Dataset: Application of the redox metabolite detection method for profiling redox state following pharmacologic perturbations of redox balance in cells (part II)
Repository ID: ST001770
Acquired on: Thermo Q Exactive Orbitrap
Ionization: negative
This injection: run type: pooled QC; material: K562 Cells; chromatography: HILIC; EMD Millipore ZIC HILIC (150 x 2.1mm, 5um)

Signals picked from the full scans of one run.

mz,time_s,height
219.036,649,3.6e5
235.014,649,2.6e5
215.033,649,2.5e5
89.024,651,3.4e5
299.015,653,3.4e5
115.077,654,3.6e5
96.970,660,1.0e6
565.050,664,1.4e6
135.030,667,3.5e6
207.015,667,8.5e5
527.958,669,1.1e6
505.989,669,1.1e6
263.475,669,5.0e5
115.077,673,3.1e5
259.023,678,7.5e5
425.081,678,5.5e5
303.084,679,3.0e5
91.022,682,4.3e5
128.035,686,4.1e5
115.077,686,3.4e5
91.022,693,4.6e5
128.035,702,4.1e5
91.022,706,4.5e5
90.971,706,2.9e5
611.148,708,2.7e5
96.970,713,5.8e5
91.022,713,4.5e5
128.035,717,4.1e5
118.942,721,3.0e5
89.024,724,2.5e5
174.938,726,3.0e5
96.960,728,3.4e6
194.928,728,1.1e6
216.910,728,9.9e5
118.942,728,6.7e5
191.020,730,1.2e6
129.019,730,3.6e5
173.009,730,3.3e5
504.931,732,3.6e5
482.962,734,3.7e5
96.970,735,4.8e5
91.022,735,4.3e5
73.030,743,4.4e5
121.030,746,1.1e6
338.989,750,2.5e5
106.996,756,4.6e5
73.030,759,5.3e5
128.035,761,4.9e5
460.901,763,3.4e5
90.971,763,3.4e5
197.996,765,5.8e5
198.986,765,5.2e5
100.986,765,3.0e5
197.987,767,9.3e7
153.997,767,9.8e6
106.996,767,1.8e6
123.999,767,1.4e6
152.989,767,9.0e5
108.004,767,8.4e5
219.969,767,6.4e5
151.994,767,5.7e5
458.903,767,5.3e5
122.991,767,3.9e5
115.077,767,3.5e5
143.108,769,7.6e5
89.024,772,3.0e5
91.022,774,4.9e5
91.022,780,4.7e5
94.981,800,1.2e6
166.054,800,4.5e5
128.035,800,4.3e5
91.022,800,4.2e5
115.077,802,3.4e5
96.970,804,3.3e5
128.035,807,4.2e5
145.098,809,3.2e5
115.076,811,3.3e5
145.098,818,6.2e5
96.970,818,3.4e5
128.035,820,3.8e5
320.063,821,3.6e5
91.022,824,4.5e5
90.971,824,3.0e5
89.024,824,2.5e5
115.076,826,2.9e5
121.030,831,9.3e5
128.035,831,4.0e5
128.035,837,4.3e5
91.022,837,4.2e5
115.077,839,3.0e5
128.035,848,4.3e5
115.077,850,3.2e5
235.079,850,2.8e5
178.060,850,2.6e5
173.105,853,7.7e6
131.083,853,1.3e6
195.087,853,9.0e5
369.199,853,5.5e5
73.030,853,3.9e5
96.970,853,3.0e5
235.122,853,2.9e5
293.176,854,2.8e5
96.970,864,3.0e5
128.035,879,4.3e5
115.076,885,3.2e5
91.022,890,4.5e5
115.076,892,3.0e5
100.986,896,2.7e5
90.971,899,2.9e5
115.076,907,3.2e5
156.943,914,2.7e5
128.035,916,4.7e5
91.022,916,4.6e5
94.981,925,9.5e5
121.030,925,7.0e5
128.035,925,4.1e5
166.054,927,4.4e5
128.035,934,4.2e5
115.077,934,3.2e5
91.022,945,4.5e5
121.030,951,6.1e5
91.022,953,4.3e5
115.077,958,3.0e5
91.022,969,4.3e5
91.022,980,4.2e5
128.035,980,3.8e5
94.981,982,9.6e5
166.054,988,4.1e5
91.022,991,4.8e5
115.076,993,3.0e5
128.035,997,3.8e5
90.971,1004,2.9e5
128.035,1015,4.5e5
143.108,1017,6.4e5
91.022,1021,4.0e5
94.993,1026,2.9e5
91.022,1037,4.2e5
128.035,1041,3.9e5
91.022,1047,4.2e5
115.076,1050,3.0e5
128.035,1054,4.0e5
94.993,1061,3.1e5
91.022,1063,3.9e5
115.076,1065,2.7e5
128.035,1078,3.9e5
94.993,1078,3.5e5
100.986,1083,3.0e5
91.022,1091,4.3e5
100.986,1093,3.4e5
122.968,1093,2.8e5
94.981,1096,8.7e5
121.030,1098,4.0e5
91.022,1104,4.4e5
94.993,1109,3.7e5
122.968,1111,3.3e5
128.035,1120,4.2e5
94.981,1122,7.8e5
94.993,1122,3.8e5
91.022,1139,5.5e5
140.978,1142,1.8e6
612.799,1142,1.1e6
559.816,1142,3.5e5
877.712,1142,2.8e5
89.024,1142,2.7e5
94.981,1144,8.7e5
665.781,1144,4.6e5
115.076,1144,3.4e5
122.968,1146,8.6e6
188.939,1146,7.6e6
100.986,1146,7.5e6
228.932,1146,6.0e6
162.960,1146,3.2e6
294.904,1146,3.1e6
206.950,1146,1.6e6
166.957,1146,1.5e6
367.882,1146,1.0e6
184.968,1146,8.4e5
144.975,1146,7.4e5
718.764,1146,5.7e5
334.896,1147,2.6e6
400.868,1148,3.3e6
440.861,1148,1.2e6
347.886,1148,1.1e6
824.729,1148,9.0e5
506.832,1148,7.3e5
268.924,1148,5.5e5
546.825,1148,4.9e5
312.914,1148,4.8e5
632.795,1148,4.4e5
128.035,1148,3.8e5
579.812,1148,3.6e5
791.744,1148,3.3e5
844.727,1148,3.1e5
930.693,1150,7.1e5
738.760,1150,3.9e5
685.779,1150,3.6e5
771.748,1152,3.5e5
897.709,1152,2.7e5
115.076,1166,3.4e5
91.022,1168,4.4e5
122.968,1172,7.0e5
94.993,1177,3.7e5
310.878,1178,3.1e5
244.906,1179,4.0e5
204.913,1181,6.2e5
138.942,1181,3.9e5
326.852,1182,2.5e5
72.970,1183,4.9e5
260.880,1183,3.7e5
342.826,1186,2.7e5
220.887,1187,8.9e5
128.035,1190,4.1e5
115.076,1190,3.3e5
94.981,1192,9.0e5
276.854,1192,5.1e5
138.942,1192,3.7e5
414.766,1193,2.6e5
116.960,1194,4.6e6
160.950,1194,1.4e6
72.970,1194,1.3e6
154.916,1194,4.5e5
292.828,1194,4.4e5
358.800,1194,4.3e5
235.121,1194,3.7e5
374.774,1194,3.2e5
236.861,1195,1.3e6
198.905,1196,3.9e5
91.022,1201,5.0e5
138.942,1203,3.2e5
100.986,1209,3.5e5
128.035,1216,4.1e5
91.022,1222,4.4e5
121.030,1225,3.2e5
94.993,1227,4.3e5
94.981,1229,7.0e5
91.022,1233,4.2e5
100.986,1233,3.4e5
94.993,1242,4.6e5
115.077,1242,3.0e5
90.971,1242,2.5e5
91.022,1244,4.3e5
121.030,1247,3.6e5
